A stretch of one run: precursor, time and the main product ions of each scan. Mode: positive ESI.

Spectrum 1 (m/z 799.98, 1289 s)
800.27 100%;
613.70 75%;
581.70 51%;
753.40 43%;
780.57 42%;
737.29 41%;
739.37 33%;
781.72 29%;
648.96 26%;
278.67 23%;
670.97 22%;
603.96 21%;
764.07 19%;
608.92 18%;
768.18 18%;
637.92 17%;
542.90 14%;
575.25 12%

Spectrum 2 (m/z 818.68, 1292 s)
817.17 100%;
808.30 55%;
795.69 46%;
782.05 27%;
760.77 27%;
650.87 24%;
800.59 23%;
352.64 22%;
635.90 20%;
671.33 12%;
706.70 9%;
381.75 8%;
790.11 8%;
771.98 7%;
562.42 7%;
426.44 6%;
733.40 5%;
592.01 5%

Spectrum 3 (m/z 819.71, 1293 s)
819.61 100%;
637.33 55%;
681.11 42%;
801.03 37%;
685.98 21%;
788.76 21%;
691.28 18%;
628.98 16%;
802.04 14%;
473.77 12%;
505.12 11%;
591.74 11%;
781.76 10%;
784.04 9%;
693.23 6%;
817.81 5%

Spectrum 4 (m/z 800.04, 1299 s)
755.90 100%;
800.17 90%;
641.56 83%;
782.79 74%;
722.14 59%;
642.27 58%;
449.65 56%;
714.82 56%;
618.74 49%;
467.94 48%;
543.75 44%;
686.05 44%;
571.83 43%;
639.29 39%;
278.91 34%;
770.66 32%;
673.46 30%;
781.80 19%

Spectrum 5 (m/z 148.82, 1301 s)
116.53 100%;
148.61 49%;
134.28 38%;
129.49 6%;
101.07 3%;
104.36 2%;
147.24 2%;
101.88 1%;
102.62 1%

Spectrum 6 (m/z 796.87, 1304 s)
669.11 100%;
797.13 73%;
437.98 22%;
721.64 22%;
777.85 20%;
682.85 20%;
737.02 19%;
680.51 18%;
789.46 7%;
765.80 6%

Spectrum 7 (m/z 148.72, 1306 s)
116.54 100%;
148.77 52%;
134.49 25%;
130.44 13%;
102.59 3%;
101.74 3%;
146.54 2%;
119.25 2%;
133.19 2%;
128.53 1%

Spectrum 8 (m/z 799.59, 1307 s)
790.16 100%;
799.99 78%;
659.04 59%;
731.92 58%;
440.25 57%;
583.19 57%;
755.56 51%;
749.84 45%;
743.07 36%;
575.42 33%;
549.29 30%;
665.75 24%;
260.67 22%;
782.67 22%;
764.35 20%;
641.10 16%;
423.10 13%;
441.00 13%

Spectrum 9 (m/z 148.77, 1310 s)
116.53 100%;
148.77 67%;
134.32 29%;
130.29 14%;
115.86 5%;
99.85 3%;
102.34 3%;
128.58 2%;
72.54 2%;
104.53 1%

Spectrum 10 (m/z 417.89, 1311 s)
352.65 100%;
275.53 86%;
259.90 65%;
305.66 63%;
376.83 61%;
345.71 52%;
304.08 51%;
297.57 47%;
288.95 46%;
363.76 36%;
306.79 32%;
399.81 31%;
400.64 27%;
373.83 21%;
319.88 18%;
370.75 14%;
380.88 13%;
362.08 11%

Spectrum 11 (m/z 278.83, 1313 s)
204.40 100%;
166.68 99%;
148.87 69%;
278.93 67%;
264.37 20%;
260.54 16%;
120.46 9%;
137.74 8%;
98.73 6%;
259.72 2%

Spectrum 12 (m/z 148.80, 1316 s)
116.47 100%;
148.72 23%;
134.44 21%;
106.56 3%;
129.78 3%;
115.53 2%;
133.52 2%;
131.78 1%;
72.41 1%;
84.87 1%

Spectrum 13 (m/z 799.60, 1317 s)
775.94 100%;
529.27 82%;
512.89 80%;
656.85 70%;
615.55 69%;
752.32 56%;
641.19 51%;
733.56 50%;
334.28 40%;
425.34 35%;
604.81 27%;
768.27 27%;
560.62 26%;
798.09 26%;
544.79 23%;
650.82 23%;
710.62 19%

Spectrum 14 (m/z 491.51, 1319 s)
378.75 100%;
397.05 37%;
410.08 35%;
378.14 28%;
411.48 28%;
266.56 26%;
298.94 17%;
409.03 13%;
370.44 11%;
350.44 11%;
474.03 10%;
334.76 9%;
351.71 8%;
386.31 8%;
466.31 7%;
267.57 7%;
379.65 6%;
348.11 6%

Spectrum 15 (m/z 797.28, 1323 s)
797.11 100%;
774.00 39%;
781.53 33%;
685.49 26%;
724.09 26%;
423.53 19%;
779.65 15%;
751.45 15%;
456.50 10%;
691.95 6%;
787.61 5%

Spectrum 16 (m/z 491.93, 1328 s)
378.72 100%;
379.65 31%;
411.26 27%;
352.21 19%;
396.42 19%;
366.24 19%;
397.41 19%;
492.12 18%;
410.25 18%;
334.70 17%;
266.68 16%;
392.44 14%;
405.43 13%;
418.03 12%;
305.65 10%;
363.17 9%;
461.08 9%;
360.69 9%

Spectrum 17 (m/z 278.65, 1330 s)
166.55 100%;
204.46 85%;
148.57 20%;
191.51 16%;
246.62 15%;
261.14 12%;
163.00 11%;
149.25 8%;
279.00 6%

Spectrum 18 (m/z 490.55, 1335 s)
378.62 100%;
266.68 69%;
410.21 16%;
297.86 13%;
280.56 11%;
457.93 10%;
458.82 9%;
417.72 8%;
409.31 7%;
396.02 7%;
490.38 6%;
475.53 6%;
262.67 5%;
433.62 5%;
162.57 5%;
266.07 4%;
426.29 4%;
473.06 4%

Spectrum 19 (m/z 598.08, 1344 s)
541.34 100%;
361.75 25%;
597.75 25%;
484.89 20%;
418.19 19%;
417.51 14%;
485.67 13%;
305.58 10%;
410.84 9%;
354.45 9%;
542.17 9%;
298.42 8%;
580.02 8%;
242.82 4%;
579.01 4%;
499.44 4%;
306.34 4%;
498.35 4%

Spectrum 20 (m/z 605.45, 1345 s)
549.23 100%;
493.10 37%;
425.77 17%;
594.88 16%;
605.10 16%;
369.34 5%;
410.12 3%;
436.97 3%;
483.03 2%;
418.59 2%;
605.72 2%;
596.10 2%;
417.85 1%

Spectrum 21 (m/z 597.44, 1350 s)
541.17 100%;
361.54 43%;
417.64 35%;
485.13 31%;
305.64 26%;
354.44 19%;
498.37 13%;
298.28 12%;
410.27 12%;
578.93 11%;
466.80 11%;
597.10 11%;
579.88 9%;
480.49 8%;
242.55 7%;
418.26 7%;
249.52 6%;
299.01 6%

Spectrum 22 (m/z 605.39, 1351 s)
549.21 100%;
493.09 42%;
605.14 23%;
425.67 19%;
594.94 17%;
369.43 5%;
362.77 3%;
418.66 3%;
482.65 3%;
595.84 3%;
436.93 3%;
410.54 2%;
278.55 2%;
409.92 2%;
417.81 2%;
437.66 2%;
241.72 1%

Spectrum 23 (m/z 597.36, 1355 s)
541.49 100%;
485.00 69%;
578.95 62%;
418.10 60%;
540.86 60%;
361.62 59%;
354.75 41%;
466.69 40%;
417.43 39%;
305.56 35%;
498.34 30%;
298.42 25%;
410.40 21%;
579.92 21%;
386.43 20%;
249.75 19%;
186.60 12%;
278.61 12%

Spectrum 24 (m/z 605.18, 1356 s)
549.06 100%;
492.96 41%;
594.95 27%;
425.45 20%;
605.07 9%;
493.60 9%;
369.61 8%;
549.75 6%;
410.08 5%;
437.09 5%;
418.59 4%;
313.40 3%;
482.64 3%;
427.76 2%;
426.10 2%;
361.49 2%;
417.70 2%;
430.85 1%

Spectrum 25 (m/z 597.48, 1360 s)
541.16 100%;
417.48 58%;
484.94 37%;
579.00 35%;
361.70 29%;
418.20 28%;
305.66 22%;
498.24 17%;
354.44 16%;
249.50 14%;
579.90 9%;
466.82 9%;
298.55 8%;
467.72 8%;
242.53 7%;
297.81 7%;
410.21 6%;
483.57 6%

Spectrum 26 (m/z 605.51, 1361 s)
549.26 100%;
493.10 35%;
605.13 22%;
594.95 12%;
425.72 12%;
369.54 5%;
605.73 5%;
410.10 3%;
417.78 2%;
362.52 2%;
436.96 2%;
306.69 1%;
596.01 1%;
385.66 1%;
353.80 1%;
437.92 1%;
424.71 1%

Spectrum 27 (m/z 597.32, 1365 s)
541.23 100%;
417.61 48%;
361.63 47%;
578.89 41%;
484.90 34%;
305.62 34%;
354.66 20%;
298.43 18%;
466.75 17%;
498.47 16%;
410.12 14%;
579.90 11%;
418.37 11%;
249.59 10%;
386.14 10%;
242.54 9%;
485.53 8%;
193.42 8%

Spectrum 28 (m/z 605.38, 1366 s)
549.20 100%;
493.12 49%;
605.17 20%;
425.55 16%;
594.87 15%;
369.55 10%;
410.04 6%;
426.21 3%;
437.22 3%;
482.85 3%;
483.94 3%;
362.42 2%;
595.93 2%;
380.75 2%;
418.89 1%;
402.51 1%;
418.22 1%;
257.27 1%

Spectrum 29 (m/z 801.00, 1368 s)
617.74 100%;
605.94 96%;
767.80 86%;
620.56 80%;
604.67 36%;
482.37 35%;
801.29 19%;
780.30 4%

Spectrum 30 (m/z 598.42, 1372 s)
541.70 100%;
417.93 27%;
362.06 20%;
485.63 20%;
305.95 11%;
418.67 10%;
354.58 10%;
411.00 8%;
355.45 7%;
580.96 6%;
466.84 6%;
299.11 6%;
579.88 4%;
402.19 4%;
410.25 4%;
242.95 4%;
578.93 4%;
306.59 4%

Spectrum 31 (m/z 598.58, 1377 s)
541.70 100%;
418.02 26%;
598.29 17%;
485.69 13%;
418.95 11%;
362.12 8%;
410.87 8%;
362.75 7%;
354.59 5%;
305.74 5%;
542.70 5%;
298.52 4%;
361.49 4%;
249.55 4%;
242.88 4%;
193.43 3%;
467.90 2%;
498.23 2%

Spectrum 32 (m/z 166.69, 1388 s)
148.85 100%;
147.74 19%;
106.84 10%;
120.96 5%;
166.83 4%;
109.81 4%;
162.77 4%;
134.42 4%;
151.58 4%;
119.64 4%;
133.51 3%;
138.41 3%;
146.55 2%;
105.11 2%

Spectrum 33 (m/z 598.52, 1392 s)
541.54 100%;
542.17 47%;
485.50 46%;
417.99 45%;
305.80 20%;
418.85 18%;
361.69 17%;
298.54 13%;
410.74 9%;
362.59 9%;
355.06 8%;
306.71 8%;
354.18 6%;
484.76 5%;
242.61 5%;
498.30 5%;
580.04 5%;
468.13 5%

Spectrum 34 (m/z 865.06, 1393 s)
474.92 100%;
506.33 85%;
865.01 79%;
492.17 43%;
505.41 24%;
352.18 17%;
334.65 15%;
366.08 12%;
490.47 11%;
491.34 10%;
380.26 8%;
489.43 7%;
348.61 6%;
316.86 6%;
334.02 6%;
485.95 5%;
504.09 4%;
706.93 4%

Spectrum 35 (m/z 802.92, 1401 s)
606.77 100%;
559.64 96%;
803.25 93%;
458.34 71%;
793.45 70%;
444.09 41%;
548.81 34%;
761.08 33%;
592.03 26%;
695.04 18%;
521.87 4%

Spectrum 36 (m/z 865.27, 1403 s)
865.03 100%;
506.21 64%;
474.89 47%;
492.31 20%;
491.35 14%;
505.26 7%;
490.36 7%;
352.36 6%;
334.48 6%;
380.29 4%;
366.25 4%;
348.41 4%;
504.45 4%;
486.56 3%;
316.86 3%;
362.51 3%;
333.75 3%;
503.45 3%

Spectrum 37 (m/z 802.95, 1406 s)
523.35 100%;
771.64 44%;
491.85 19%;
787.90 10%

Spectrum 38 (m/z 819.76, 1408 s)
800.94 100%;
620.87 89%;
797.16 85%;
459.95 82%;
721.64 63%;
727.01 54%;
560.52 53%;
691.13 52%;
607.39 51%;
804.13 32%;
790.97 29%;
789.88 27%;
756.08 26%;
575.44 11%

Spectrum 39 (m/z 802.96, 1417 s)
573.96 100%;
802.87 68%;
744.57 61%;
798.37 44%;
617.18 28%;
723.80 14%;
659.19 13%;
756.27 5%

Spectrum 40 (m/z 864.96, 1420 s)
474.89 100%;
505.94 74%;
865.07 50%;
506.65 32%;
490.70 19%;
491.65 18%;
492.45 18%;
334.54 14%;
352.32 13%;
380.52 11%;
504.43 10%;
505.07 9%;
489.70 8%;
350.98 5%;
365.74 5%;
348.43 4%;
366.42 4%;
474.06 4%

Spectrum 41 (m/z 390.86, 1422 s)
148.84 100%;
278.59 93%;
166.62 59%;
260.41 21%;
162.94 6%;
112.37 6%;
180.58 5%;
258.77 2%;
259.67 2%;
277.39 1%

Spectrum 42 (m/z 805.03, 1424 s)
412.98 100%;
414.00 99%;
320.80 7%;
805.21 3%;
579.06 3%;
684.85 2%;
491.83 2%;
422.62 1%;
721.12 1%;
615.72 1%

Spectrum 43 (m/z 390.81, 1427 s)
278.61 100%;
148.87 95%;
166.64 66%;
260.40 22%;
112.51 5%;
165.94 5%;
180.55 5%;
162.82 3%;
258.34 3%;
259.57 3%;
277.55 2%;
164.02 1%

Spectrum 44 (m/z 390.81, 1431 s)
148.82 100%;
278.61 68%;
166.67 48%;
260.28 22%;
112.50 5%;
180.63 5%;
163.03 3%;
165.99 2%;
149.46 2%;
259.32 2%;
277.12 2%;
258.57 1%

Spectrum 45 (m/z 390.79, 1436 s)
148.83 100%;
278.65 79%;
166.63 55%;
260.12 20%;
162.81 6%;
277.78 5%;
260.74 4%;
180.68 4%;
112.55 2%;
120.53 2%

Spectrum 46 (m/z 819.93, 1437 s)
820.13 100%;
639.14 70%;
635.80 59%;
337.40 52%;
803.17 29%;
767.52 29%;
522.84 23%;
724.76 20%;
772.92 20%;
442.63 14%;
413.22 12%;
734.53 12%;
800.98 11%;
593.49 9%

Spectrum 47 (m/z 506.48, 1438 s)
506.36 100%;
390.63 35%;
393.06 34%;
417.62 33%;
294.84 29%;
222.25 29%;
490.06 29%;
426.92 28%;
446.61 28%;
335.45 27%;
364.34 25%;
331.06 25%;
434.35 22%;
310.76 18%;
440.06 18%;
473.93 18%;
314.77 15%;
424.42 15%

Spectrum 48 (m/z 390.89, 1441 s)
148.85 100%;
278.58 87%;
166.65 53%;
260.30 29%;
180.69 7%;
162.78 5%;
165.97 3%;
258.97 2%;
112.68 2%;
112.04 1%;
277.44 1%

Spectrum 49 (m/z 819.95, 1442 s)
639.30 100%;
445.62 52%;
750.11 44%;
794.20 32%;
699.95 22%;
819.90 18%;
428.75 17%;
606.44 12%;
774.02 11%;
380.25 9%;
390.54 9%;
744.88 5%

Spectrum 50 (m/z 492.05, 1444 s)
378.72 100%;
411.34 97%;
379.70 56%;
417.37 39%;
397.27 38%;
296.59 24%;
368.42 23%;
231.77 21%;
410.16 19%;
425.02 19%;
266.92 18%;
396.40 15%;
411.98 15%;
351.97 14%;
285.11 13%;
425.72 13%;
312.17 12%;
482.23 11%

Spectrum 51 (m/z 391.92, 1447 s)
278.64 100%;
148.85 88%;
166.64 37%;
260.36 36%;
259.49 8%;
112.44 5%;
162.93 3%;
180.56 2%;
149.88 2%;
277.72 2%;
165.93 1%;
274.27 1%;
279.70 1%;
258.28 1%

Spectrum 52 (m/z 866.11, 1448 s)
866.15 100%;
506.19 95%;
474.97 83%;
492.42 64%;
506.96 32%;
475.92 26%;
493.49 20%;
507.56 17%;
491.08 16%;
490.16 15%;
352.37 11%;
334.45 11%;
864.21 10%;
504.81 9%;
491.70 8%;
362.74 7%;
316.72 6%;
366.37 5%

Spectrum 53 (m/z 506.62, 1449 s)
394.91 100%;
446.64 88%;
381.34 88%;
393.82 77%;
457.76 70%;
429.56 46%;
310.97 45%;
478.40 42%;
366.63 40%;
343.65 35%;
354.53 33%;
327.07 30%;
317.20 27%;
474.25 27%;
379.42 27%;
376.62 23%;
465.35 23%;
437.03 22%

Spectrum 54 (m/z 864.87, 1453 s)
506.21 100%;
492.20 78%;
474.93 77%;
865.17 62%;
334.63 17%;
505.35 15%;
864.49 15%;
348.52 11%;
316.72 11%;
489.64 11%;
488.80 8%;
366.31 8%;
352.46 7%;
491.27 7%;
394.40 6%;
475.75 6%;
362.85 6%;
506.82 6%

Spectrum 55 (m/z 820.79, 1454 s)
773.69 100%;
624.04 84%;
568.22 83%;
785.92 81%;
821.04 73%;
703.23 73%;
803.81 61%;
683.65 60%;
761.71 56%;
639.79 53%;
802.77 46%;
616.46 43%;
401.94 38%;
707.90 31%;
480.43 28%;
465.18 27%;
802.07 23%;
800.18 23%

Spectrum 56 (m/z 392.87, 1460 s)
148.87 100%;
279.69 95%;
149.86 64%;
261.43 58%;
278.72 55%;
166.71 39%;
167.61 33%;
260.49 22%;
166.07 9%;
280.65 8%;
112.42 5%;
180.63 5%;
150.88 5%;
278.06 5%;
259.12 4%;
181.56 3%;
258.19 2%;
168.71 2%

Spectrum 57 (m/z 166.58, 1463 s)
148.86 100%;
119.88 39%;
166.86 24%;
134.52 23%;
162.78 14%;
150.72 12%;
121.10 11%;
152.03 8%;
133.35 4%;
138.73 3%

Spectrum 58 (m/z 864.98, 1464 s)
506.23 100%;
474.94 65%;
865.11 56%;
492.29 25%;
352.21 21%;
490.43 11%;
334.51 11%;
366.28 11%;
491.65 9%;
505.20 7%;
380.26 6%;
364.88 6%;
488.58 5%;
394.39 4%;
668.96 3%;
322.80 3%;
362.28 3%;
316.71 2%

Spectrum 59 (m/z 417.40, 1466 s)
375.26 100%;
412.69 77%;
301.80 67%;
398.28 35%;
361.06 34%;
260.91 24%;
369.05 22%

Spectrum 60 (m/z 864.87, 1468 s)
474.91 100%;
506.27 90%;
505.39 32%;
865.05 30%;
491.97 22%;
491.03 21%;
316.87 15%;
334.42 11%;
348.65 10%;
351.48 9%;
395.92 8%;
352.23 8%;
489.95 8%;
365.77 7%;
473.44 7%;
707.09 7%;
380.69 6%;
481.25 6%

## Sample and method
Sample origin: Pseudomonas aeruginosa
Mass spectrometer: LCQ Advantage
Sample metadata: strain: PA14; treatment: untreated
Title: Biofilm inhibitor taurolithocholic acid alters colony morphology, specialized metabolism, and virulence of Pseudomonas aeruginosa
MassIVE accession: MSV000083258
